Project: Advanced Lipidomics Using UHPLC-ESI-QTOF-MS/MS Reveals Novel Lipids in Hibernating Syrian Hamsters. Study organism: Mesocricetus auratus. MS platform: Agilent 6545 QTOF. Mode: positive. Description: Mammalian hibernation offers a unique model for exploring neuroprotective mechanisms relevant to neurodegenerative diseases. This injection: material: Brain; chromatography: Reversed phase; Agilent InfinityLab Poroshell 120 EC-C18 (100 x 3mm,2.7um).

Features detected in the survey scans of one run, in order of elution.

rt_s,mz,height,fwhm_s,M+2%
268,572.452,5.0e2,18,-
268,856.567,1.1e3,6,-
268,573.411,5.5e2,3,-
268,435.379,4.9e2,13,-
269,743.568,8.1e2,9,-
269,804.535,6.2e2,24,-
269,140.126,5.2e2,20,-
269,196.181,4.6e2,23,-
270,543.436,8.0e2,8,-
270,413.266,5.6e2,20,-
270,836.599,1.2e3,10,-
270,744.574,5.0e2,7,-
270,823.592,4.7e2,14,-
271,852.596,1.2e3,4,-
271,787.532,8.0e2,19,-
271,795.591,5.7e2,6,-
271,417.337,4.7e2,2,-
271,195.122,1.2e3,109,-
271,794.516,5.1e2,15,-
271,801.541,4.7e2,3,-
272,759.530,7.1e2,6,-
272,821.605,4.6e2,6,-
272,799.568,4.9e2,5,-
272,105.029,6.9e2,17,-
272,393.296,6.5e2,26,-
272,822.596,6.1e2,10,-
273,814.524,1.2e3,6,-
273,816.639,5.4e2,8,-
273,472.411,1.4e3,3,-
273,567.436,9.3e2,5,-
273,568.439,5.6e2,6,-
274,810.527,5.6e2,5,-
274,577.457,5.6e2,3,-
274,842.586,5.3e2,10,-
274,459.394,4.8e2,3,-
274,783.528,4.6e2,3,-
274,457.378,1.3e3,3,-
274,858.583,8.9e2,11,-
274,785.545,4.6e2,11,-
275,441.334,1.7e3,6,-
275,442.337,1.0e3,10,-
275,531.370,4.8e2,3,-
276,772.613,5.3e2,6,-
276,766.556,1.5e3,8,-
276,603.451,1.4e3,4,-
276,770.530,7.9e2,8,-
276,151.096,5.9e2,49,-
276,418.367,5.9e2,5,-
276,553.421,5.0e2,3,-
276,800.544,4.7e2,4,-
277,763.559,2.3e3,4,-
277,760.514,7.0e2,6,-
277,213.009,5.2e2,28,-
277,704.521,8.5e2,4,-
278,820.531,6.0e2,12,-
278,420.319,4.6e2,41,-
278,811.587,4.6e2,11,-
279,840.570,7.8e2,8,-
279,728.586,6.8e2,7,-
279,818.550,4.7e2,5,-
279,461.410,1.4e3,4,-
279,832.532,6.7e2,5,-
279,557.447,5.5e2,62,-
280,747.536,2.1e3,9,-
280,816.538,1.0e3,10,-
280,730.538,4.8e2,5,-
280,762.560,4.7e2,4,-
280,789.568,1.6e3,2,-
280,403.359,1.3e3,6,-
280,300.201,5.8e2,17,-
281,643.211,8.9e2,3,-
281,683.236,7.7e2,3,-
281,800.541,4.5e2,2,-
281,167.154,5.6e2,37,-
281,629.469,5.3e2,3,-
281,112.112,5.2e2,3,-
281,377.329,5.0e2,12,-
282,642.210,1.4e3,4,-
282,684.562,8.0e2,5,-
282,644.209,6.5e2,4,-
282,601.518,7.7e2,6,-
282,798.528,6.8e2,14,-
282,776.506,6.4e2,11,-
282,511.397,6.1e2,20,-
283,523.400,1.1e3,4,-
283,786.528,1.4e3,19,-
283,975.665,1.1e3,3,-
283,848.611,5.8e2,5,-
283,812.540,5.5e2,12,-
283,506.389,4.9e2,23,-
283,824.518,6.3e2,31,-
283,934.639,5.7e2,3,-
283,545.381,5.6e2,4,-
283,689.499,5.6e2,17,-
284,178.125,5.1e2,3,-
284,781.558,1.0e3,18,-
284,826.523,5.5e2,23,-
284,172.115,4.7e2,4,-
285,592.475,5.2e2,3,-
285,756.554,8.8e2,5,48
